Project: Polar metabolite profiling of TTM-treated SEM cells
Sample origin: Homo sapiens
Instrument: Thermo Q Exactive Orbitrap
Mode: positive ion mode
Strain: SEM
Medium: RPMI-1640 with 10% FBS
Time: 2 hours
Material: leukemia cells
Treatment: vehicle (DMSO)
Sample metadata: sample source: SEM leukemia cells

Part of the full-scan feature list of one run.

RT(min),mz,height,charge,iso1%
4.45,306.119,9.7e4,-,-
4.47,182.045,3.1e5,-,-
4.47,201.095,2.5e5,-,-
4.47,272.113,2.2e5,-,-
4.47,310.129,1.8e5,-,-
4.47,108.068,1.2e5,-,-
4.49,140.035,1.2e5,-,-
4.51,186.088,5.6e5,-,-
4.51,206.045,2.0e5,-,-
4.51,215.139,9.5e4,-,-
4.53,143.088,2.7e5,-,-
4.53,108.045,1.9e5,-,-
4.53,205.091,1.4e5,-,-
4.53,403.306,1.4e5,-,-
4.53,296.077,9.2e4,-,-
4.55,418.009,2.8e5,-,-
4.57,233.092,3.2e5,-,-
4.57,199.117,1.5e5,-,-
4.57,156.150,1.2e5,-,-
4.57,452.396,1.1e5,-,-
4.57,178.118,9.4e4,-,-
4.59,221.092,8.6e5,-,-
4.59,111.081,5.6e5,-,-
4.59,121.084,5.4e5,-,-
4.59,265.082,1.1e5,-,-
4.59,205.086,1.0e5,-,-
4.59,176.122,9.8e4,-,-
4.59,170.118,9.5e4,-,-
4.61,270.117,3.2e5,-,-
4.61,140.080,1.4e5,-,-
4.61,190.087,1.0e5,-,-
4.63,128.102,6.8e5,-,-
4.63,240.098,1.0e5,-,-
4.63,308.280,9.2e4,-,-
4.65,414.030,6.3e5,-,-
4.65,100.076,1.2e5,-,-
4.65,266.067,1.1e5,-,-
4.68,414.044,3.5e5,-,-
4.68,325.103,9.8e4,-,-
4.70,417.998,2.6e5,-,-
4.70,415.974,1.2e5,-,-
4.72,89.997,7.1e5,-,-
4.72,89.996,5.6e5,-,-
4.72,813.977,5.0e5,-,-
4.72,379.973,3.7e5,-,-
4.72,90.107,1.5e5,-,-
4.74,376.125,1.2e5,-,-
4.76,413.953,1.4e5,-,-
4.76,420.319,1.1e5,-,-
4.80,90.109,2.3e5,-,-
4.80,396.981,2.3e5,-,-
4.80,103.501,1.9e5,-,-
4.80,814.976,1.5e5,-,-
4.80,90.218,1.2e5,-,-
4.84,428.023,9.3e4,-,-
4.86,244.082,9.6e5,-,-
4.86,154.050,9.5e5,-,-
4.86,290.087,4.5e5,-,-
4.86,309.127,2.8e5,-,-
4.86,315.119,2.8e5,-,-
4.86,201.080,2.3e5,-,-
4.86,380.966,2.2e5,-,-
4.86,288.072,1.9e5,-,-
4.86,226.083,1.6e5,-,-
4.86,208.061,1.4e5,-,-
4.88,172.097,9.0e5,-,-
4.88,144.983,8.8e5,-,-
4.88,170.045,6.3e5,-,-
4.88,256.083,5.9e5,-,-
4.88,272.077,5.1e5,-,-
4.88,146.981,3.7e5,-,-
4.88,212.104,3.4e5,-,-
4.88,203.091,3.3e5,-,-
4.88,260.077,3.1e5,-,-
4.88,331.114,3.1e5,-,-
4.88,238.071,2.9e5,-,-
4.88,201.097,2.8e5,-,-
4.88,151.087,2.8e5,-,-
4.88,226.132,2.7e5,-,-
4.88,297.109,2.6e5,-,-
4.88,152.082,2.4e5,-,-
4.88,403.006,2.2e5,-,-
4.88,350.109,2.0e5,-,-
4.88,335.007,1.9e5,-,-
4.88,265.082,1.8e5,-,-
4.88,296.077,1.8e5,-,-
4.88,194.093,1.8e5,-,-
4.88,289.104,1.4e5,-,-
4.88,254.114,1.4e5,-,-
4.88,280.082,1.3e5,-,-
4.88,303.072,1.3e5,-,-
4.88,321.109,1.3e5,-,-
4.88,269.077,1.2e5,-,-
4.88,166.098,1.2e5,-,-
4.88,185.101,1.2e5,-,-
4.88,398.066,1.1e5,-,-
4.88,176.122,1.1e5,-,-
4.88,385.125,1.0e5,-,-
4.89,199.072,6.8e5,-,-
4.89,240.087,6.6e5,-,-
4.89,180.066,6.4e5,-,-
4.89,199.108,5.0e5,-,-
4.89,268.082,4.3e5,-,-
4.89,273.061,4.2e5,-,-
4.89,298.092,3.0e5,-,-
4.89,313.104,2.9e5,-,-
4.89,103.054,2.4e5,-,-
4.89,199.984,2.1e5,-,-
4.89,240.098,2.0e5,-,-
4.89,222.077,1.8e5,-,-
4.89,282.098,1.6e5,-,-
4.89,247.093,1.4e5,-,-
4.89,233.114,1.3e5,-,-
4.89,340.103,1.3e5,-,-
4.89,830.907,1.2e5,-,-
4.91,198.077,9.2e5,-,-
4.91,336.024,7.4e5,-,-
4.91,345.088,4.4e5,-,-
4.91,195.077,4.0e5,-,-
4.91,207.077,3.8e5,-,-
4.91,266.066,2.9e5,-,-
4.91,168.012,2.5e5,-,-
4.91,182.082,2.4e5,-,-
4.91,118.065,2.3e5,-,-
4.91,289.213,2.1e5,-,-
4.91,320.098,2.0e5,-,-
4.91,315.072,1.9e5,-,-
4.91,253.082,1.8e5,-,-
4.91,343.114,1.5e5,-,-
4.91,223.072,1.5e5,-,-
4.91,395.128,1.5e5,-,-
4.91,312.108,1.4e5,-,-
4.91,281.077,1.0e5,-,-
4.93,173.084,6.7e5,-,-
4.93,869.947,4.9e5,-,-
4.93,237.087,3.2e5,-,-
4.93,316.103,3.0e5,-,-
4.93,364.991,2.9e5,-,-
4.93,201.078,2.9e5,-,-
4.93,166.050,2.5e5,-,-
4.93,173.081,2.5e5,-,-
4.93,355.114,2.3e5,-,-
4.93,317.087,1.8e5,-,-
4.93,208.065,1.7e5,-,-
4.93,356.098,1.7e5,-,-
4.93,295.093,1.7e5,-,-
4.93,237.124,1.6e5,-,-
4.93,255.134,1.5e5,-,-
4.93,218.066,1.5e5,-,-
4.93,181.061,1.5e5,-,-
4.93,193.061,1.5e5,-,-
4.93,157.134,1.4e5,-,-
4.93,224.092,1.4e5,-,-
4.93,290.124,1.2e5,-,-
4.95,337.032,9.3e5,1,17
4.95,124.087,5.8e5,-,-
4.95,242.066,5.0e5,-,-
4.95,108.068,4.6e5,-,-
4.95,202.085,3.0e5,-,-
4.95,330.083,2.6e5,-,-
4.95,330.119,2.5e5,-,-
4.95,213.124,2.4e5,-,-
4.95,126.079,1.8e5,-,-
4.95,326.088,1.7e5,-,-
4.95,271.082,1.5e5,-,-
4.95,333.130,1.4e5,-,-
4.95,352.060,1.3e5,-,-
4.95,154.087,1.3e5,-,-
4.95,116.107,1.2e5,-,-
4.97,196.061,7.0e5,-,-
4.97,245.066,5.0e5,-,-
4.97,109.076,3.7e5,-,-
4.97,173.103,3.3e5,-,-
4.97,301.120,2.7e5,-,-
4.97,248.077,2.0e5,-,-
4.97,246.117,1.9e5,-,-
4.97,123.092,1.4e5,-,-
4.97,746.607,1.3e5,-,-
4.97,244.130,1.3e5,-,-
4.97,342.119,1.3e5,-,-
4.97,112.051,1.2e5,-,-
4.97,397.125,1.2e5,-,-
4.97,370.114,1.2e5,-,-
4.97,181.050,1.2e5,-,-
4.97,118.123,1.1e5,-,-
4.99,252.087,3.8e5,-,-
4.99,344.098,3.7e5,-,-
4.99,154.098,2.5e5,-,-
4.99,267.098,2.3e5,-,-
4.99,358.143,1.9e5,-,-
4.99,185.056,1.8e5,-,-
4.99,367.060,1.5e5,-,-
4.99,287.077,1.5e5,-,-
4.99,348.093,1.4e5,-,-
4.99,215.067,1.3e5,-,-
5.01,103.039,6.9e5,-,-
5.01,328.103,2.9e5,-,-
5.01,101.071,1.8e5,-,-
5.01,144.102,1.7e5,-,-
5.01,251.069,1.5e5,-,-
5.01,302.124,1.1e5,-,-
5.03,160.061,8.6e5,-,-
5.03,234.145,6.1e5,-,-
5.03,329.116,5.2e5,-,-
5.03,124.040,3.4e5,-,-
5.03,233.085,2.8e5,-,-
5.03,325.104,2.5e5,-,-
5.03,74.060,1.9e5,-,-
5.03,87.092,1.8e5,-,-
5.03,223.108,1.7e5,-,-
5.03,152.035,1.3e5,-,-
5.03,227.140,1.2e5,-,-
5.03,186.040,1.1e5,-,-
5.05,173.100,8.3e5,-,-
5.05,134.082,8.0e5,-,-
5.05,173.099,6.0e5,-,-
5.05,315.083,3.6e5,-,-
5.05,319.021,2.7e5,-,-
5.05,147.077,2.3e5,-,-
5.05,288.083,2.2e5,-,-
5.05,158.045,2.1e5,-,-
5.05,358.114,2.0e5,-,-
5.05,173.106,1.7e5,-,-
5.05,413.023,1.6e5,-,-
5.05,190.050,1.6e5,-,-
5.05,400.245,1.5e5,-,-
5.05,258.109,1.4e5,-,-
5.05,368.426,1.3e5,-,-
5.07,197.045,3.1e5,-,-
5.07,287.088,2.6e5,-,-
5.07,357.111,2.4e5,-,-
5.07,148.061,1.9e5,-,-
5.07,189.095,1.7e5,-,-
5.07,367.006,1.7e5,-,-
5.07,648.008,1.6e5,-,-
5.07,376.125,1.6e5,-,-
5.07,168.158,1.4e5,-,-
5.07,448.364,1.3e5,-,-
5.09,87.044,2.4e5,-,-
5.09,283.093,2.1e5,-,-
5.09,199.089,1.5e5,-,-
5.11,323.088,1.9e5,-,-
5.11,362.109,1.7e5,-,-
5.11,336.312,1.4e5,-,-
5.11,231.070,1.3e5,-,-
5.12,212.056,4.7e5,-,-
5.12,187.061,4.3e5,-,-
5.12,152.071,2.8e5,-,-
5.12,140.071,2.6e5,-,-
5.12,217.098,2.0e5,-,-
5.12,284.125,1.9e5,-,-
5.12,178.072,1.9e5,-,-
5.12,82.053,1.6e5,-,-
5.12,280.082,1.0e5,-,-
5.14,260.125,1.6e5,-,-
5.16,118.123,1.6e5,-,-
5.16,192.066,1.6e5,-,-
5.16,120.102,1.2e5,-,-
5.18,138.116,9.5e5,-,-
5.18,346.150,2.7e5,-,-
5.18,151.097,2.5e5,-,-
5.18,132.097,2.3e5,-,-
5.18,663.455,1.4e5,-,-
5.18,173.129,1.4e5,-,-
5.20,114.055,5.3e5,-,-
5.20,190.072,5.3e5,-,-
5.20,236.077,2.0e5,-,-
5.20,132.106,1.8e5,-,-
5.20,229.119,1.6e5,-,-
5.20,342.119,1.4e5,-,-
5.20,830.908,1.1e5,-,-
5.22,169.061,6.3e5,-,-
5.22,226.071,3.6e5,-,-
5.22,221.056,3.1e5,-,-
5.22,85.029,2.9e5,-,-
5.22,528.076,2.3e5,-,-
5.22,374.109,2.2e5,-,-
5.22,134.107,2.2e5,-,-
5.22,289.138,2.2e5,-,-
5.22,207.106,2.1e5,-,-
5.22,156.139,1.9e5,-,-
5.22,424.365,1.8e5,-,-
5.22,131.163,1.2e5,-,-
5.22,163.076,1.2e5,-,-
5.24,380.338,1.8e5,-,-
5.24,160.074,1.8e5,-,-
5.24,774.637,1.3e5,-,-
5.24,345.130,1.2e5,-,-
5.26,272.125,1.9e5,-,-
5.26,229.200,1.5e5,-,-
5.26,185.074,1.2e5,-,-
5.28,161.081,1.7e5,-,-
5.28,125.108,1.1e5,-,-
5.30,276.196,3.3e5,-,-
5.30,301.104,2.9e5,-,-
5.30,76.076,2.6e5,-,-
5.30,133.072,2.2e5,-,-
5.30,140.035,1.9e5,-,-
5.30,536.167,1.6e5,-,-
5.30,188.056,1.5e5,-,-
5.30,266.066,1.4e5,-,-
5.30,277.201,1.3e5,-,-
5.30,100.076,1.2e5,-,-
5.30,102.066,1.2e5,-,-
5.32,327.119,2.6e5,-,-
5.32,569.962,2.5e5,-,-
5.32,205.105,2.4e5,-,-
5.32,227.067,1.6e5,-,-
5.32,185.083,1.6e5,-,-
5.32,448.365,1.4e5,-,-
5.32,468.391,1.3e5,-,-
5.34,289.092,4.5e5,-,-
5.34,300.108,3.2e5,-,-
5.34,302.135,2.0e5,-,-
5.34,154.087,1.3e5,-,-
5.36,205.091,2.5e5,-,-
5.36,147.092,2.3e5,-,-
5.36,526.433,1.8e5,-,-
5.36,154.098,1.5e5,-,-
5.36,290.124,1.4e5,-,-
5.36,274.275,1.2e5,-,-
5.37,203.056,6.2e5,-,-
5.37,140.107,2.3e5,-,-
5.37,216.098,2.0e5,-,-
5.37,307.103,1.7e5,-,-
5.37,247.101,1.7e5,-,-
5.37,412.089,1.6e5,-,-
5.37,223.072,1.5e5,-,-
5.37,341.099,1.3e5,-,-
5.37,181.061,1.1e5,-,-
5.37,206.128,9.8e4,-,-
5.39,254.066,6.9e5,-,-
5.39,318.119,4.0e5,-,-
5.39,334.114,3.2e5,-,-
5.39,158.082,2.8e5,-,-
5.39,144.077,2.4e5,-,-
5.39,496.940,2.1e5,-,-
5.39,185.045,2.0e5,-,-
5.39,194.085,1.9e5,-,-
5.39,343.114,1.5e5,-,-
5.39,408.369,1.4e5,-,-
5.39,159.121,1.3e5,-,-
5.41,257.114,8.3e5,1,18
5.41,249.109,4.8e5,-,-
5.41,150.055,3.7e5,-,-
5.41,205.119,1.5e5,-,-
5.41,158.191,1.4e5,-,-
5.41,240.051,1.4e5,-,-
5.41,246.171,1.3e5,-,-
5.41,103.051,1.2e5,-,-
5.43,227.140,1.6e5,-,-
5.43,208.082,1.4e5,-,-
5.45,235.075,2.2e5,-,-
5.45,185.100,1.7e5,-,-
5.45,233.114,1.5e5,-,-
5.45,123.081,1.3e5,-,-
5.47,118.082,2.9e5,-,-
5.47,350.109,1.6e5,-,-
5.47,109.102,1.6e5,-,-
5.47,166.072,1.5e5,-,-
5.47,330.083,1.2e5,-,-
5.47,242.078,9.8e4,-,-
5.49,127.087,7.5e5,-,-
5.49,286.140,2.6e5,-,-
5.49,187.097,2.0e5,-,-
5.49,435.940,1.9e5,-,-
5.49,169.069,1.8e5,-,-
5.49,130.087,1.8e5,-,-
5.49,128.071,1.5e5,-,-
5.49,207.125,1.3e5,-,-
5.51,173.056,4.8e5,-,-
5.51,112.051,4.3e5,-,-
5.51,118.082,4.2e5,-,-
5.51,142.087,2.3e5,-,-
5.51,528.076,2.1e5,-,-
5.51,132.107,1.8e5,-,-
5.51,247.093,1.6e5,-,-
5.51,155.046,1.6e5,-,-
5.51,336.130,1.4e5,-,-
5.53,132.108,2.2e5,-,-
5.53,300.202,1.3e5,-,-
5.53,166.098,1.3e5,-,-
5.53,240.143,1.3e5,-,-
5.55,817.936,2.3e5,-,-
5.55,394.354,1.8e5,-,-
5.55,360.093,1.5e5,-,-
5.55,188.075,1.4e5,-,-
5.55,108.045,1.4e5,-,-
5.55,304.151,1.3e5,-,-
5.57,313.176,1.8e5,-,-
5.57,153.103,1.7e5,-,-
5.57,357.130,1.6e5,-,-
5.57,436.933,1.6e5,-,-
5.57,233.103,1.3e5,-,-
5.57,274.275,1.2e5,-,-
5.57,289.056,1.1e5,-,-
5.57,284.197,1.1e5,-,-
5.59,560.048,6.0e5,1,27
5.59,309.228,4.7e5,-,-
5.59,119.084,3.7e5,-,-
